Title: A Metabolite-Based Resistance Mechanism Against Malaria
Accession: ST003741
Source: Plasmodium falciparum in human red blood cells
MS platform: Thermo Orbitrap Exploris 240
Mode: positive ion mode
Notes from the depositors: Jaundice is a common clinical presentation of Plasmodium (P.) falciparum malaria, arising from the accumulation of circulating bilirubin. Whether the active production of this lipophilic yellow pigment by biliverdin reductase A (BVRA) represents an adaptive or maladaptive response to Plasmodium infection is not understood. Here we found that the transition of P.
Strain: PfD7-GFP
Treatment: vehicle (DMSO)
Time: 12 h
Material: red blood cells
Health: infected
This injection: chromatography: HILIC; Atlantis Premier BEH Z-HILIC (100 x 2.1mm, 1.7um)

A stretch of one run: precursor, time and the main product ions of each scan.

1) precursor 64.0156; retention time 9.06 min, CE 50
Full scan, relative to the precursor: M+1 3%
56.6068 100
41.7903 92
45.1663 90
49.9067 89
58.3025 88
56.5842 87
49.5747 87
43.5466 87
57.0271 84
55.0362 84
55.2767 83
60.9179 81
58.4364 80
57.7260 79
51.4333 79
43.7613 79
62.1836 78
49.7448 78
57.6890 77
40.0818 76

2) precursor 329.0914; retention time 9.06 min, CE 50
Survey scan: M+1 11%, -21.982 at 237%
176.0404 100
134.0189 34
86.9933 12
102.9232 7

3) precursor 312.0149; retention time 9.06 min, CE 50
176.0404 100
197.4878 59
94.5340 56
58.1108 54
71.1141 50
139.5819 49
157.9212 48
102.4636 48

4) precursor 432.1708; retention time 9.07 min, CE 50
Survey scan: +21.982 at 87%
355.7770 100
393.5888 92
184.4852 89
127.6587 79
415.6847 76
59.6766 72

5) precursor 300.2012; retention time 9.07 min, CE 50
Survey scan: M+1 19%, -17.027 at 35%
100.1591 100
243.8911 94
59.2370 90
293.3049 87
179.2813 86
201.7396 85

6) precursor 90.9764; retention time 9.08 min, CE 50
45.0528 100
44.0495 37
75.9093 24

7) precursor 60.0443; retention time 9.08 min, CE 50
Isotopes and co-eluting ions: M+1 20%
60.0443 100
43.0178 36
42.0337 2
46.1031 1
47.2614 1
43.8444 1
48.0425 1

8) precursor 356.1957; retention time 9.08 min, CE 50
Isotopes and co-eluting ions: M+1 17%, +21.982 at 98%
225.1271 100
168.0689 47
306.3779 42
67.0416 41
65.8895 35

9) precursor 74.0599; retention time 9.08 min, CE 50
46.0650 100
74.0601 7

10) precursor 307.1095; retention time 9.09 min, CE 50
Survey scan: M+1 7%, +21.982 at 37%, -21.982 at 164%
176.0408 100
134.0191 75
109.1169 24
153.1969 21

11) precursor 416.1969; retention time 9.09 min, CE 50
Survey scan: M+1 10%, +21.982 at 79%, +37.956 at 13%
65.4544 100
250.0531 86
65.7001 75

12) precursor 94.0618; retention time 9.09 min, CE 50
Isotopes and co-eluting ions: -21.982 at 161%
47.0531 100
94.0649 9
61.6075 9
76.3241 8
86.5873 8
50.5598 8
61.0971 7
49.3801 7

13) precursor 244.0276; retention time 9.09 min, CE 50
230.9017 100
170.2822 100
241.9569 98
84.5267 95
220.1723 82
64.1320 79

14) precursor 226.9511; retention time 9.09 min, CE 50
90.9770 100
126.4953 71
181.3332 63
102.6455 61
67.6973 59

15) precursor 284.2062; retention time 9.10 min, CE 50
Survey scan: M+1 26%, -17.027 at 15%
281.3615 100
71.8758 97
106.3358 90
59.0786 90
119.0813 85

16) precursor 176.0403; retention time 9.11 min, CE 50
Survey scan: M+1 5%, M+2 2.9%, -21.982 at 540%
134.0190 100
86.9934 43
176.0409 40
64.8823 34

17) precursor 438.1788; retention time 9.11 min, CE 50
261.8560 100
113.9689 100
195.8520 87
102.9984 83

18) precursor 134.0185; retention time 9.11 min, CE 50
72.0809 100
44.0494 48
45.2620 48
83.8227 38

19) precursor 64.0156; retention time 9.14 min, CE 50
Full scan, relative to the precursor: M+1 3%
60.9570 100
44.0286 98
59.5712 96
61.3460 92

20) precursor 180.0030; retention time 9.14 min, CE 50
94.6212 100
95.8303 83
89.0266 81
167.8353 79
108.5083 68

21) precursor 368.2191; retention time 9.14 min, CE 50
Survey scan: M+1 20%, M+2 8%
53.0806 100
84.5744 98
72.3379 98
75.0121 96
257.0882 92
50.1534 87
60.5985 77
176.7637 77

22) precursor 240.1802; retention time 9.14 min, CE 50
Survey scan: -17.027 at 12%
94.8602 100
161.1010 95
121.9274 92
134.0662 85
94.0422 85

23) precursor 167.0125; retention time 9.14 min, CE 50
84.9596 100
99.6716 66
54.4059 63
48.7584 61
41.7149 60
97.2029 59
76.1589 57
68.2171 56
78.2567 55
58.4032 54
41.4170 51

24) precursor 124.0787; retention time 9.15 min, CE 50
59.0594 100
77.0698 97
106.0687 44

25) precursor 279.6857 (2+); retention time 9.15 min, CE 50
279.6875 100
251.0140 58
374.5409 48
79.0259 46

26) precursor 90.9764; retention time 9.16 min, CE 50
45.0528 100
59.7093 65

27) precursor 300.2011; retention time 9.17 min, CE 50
164.0284 100
180.3673 59
76.2231 58
219.4768 55
156.0586 51

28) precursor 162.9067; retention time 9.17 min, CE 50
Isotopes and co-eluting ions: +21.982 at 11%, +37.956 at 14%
100.6627 100
142.3028 94

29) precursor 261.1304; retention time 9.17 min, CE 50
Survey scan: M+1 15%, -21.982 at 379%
61.3080 100
261.1327 86
200.0753 76
50.7746 75
135.3155 75

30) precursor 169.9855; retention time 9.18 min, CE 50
40.5067 100
87.0845 97
49.7283 96
54.9805 94
123.0228 92
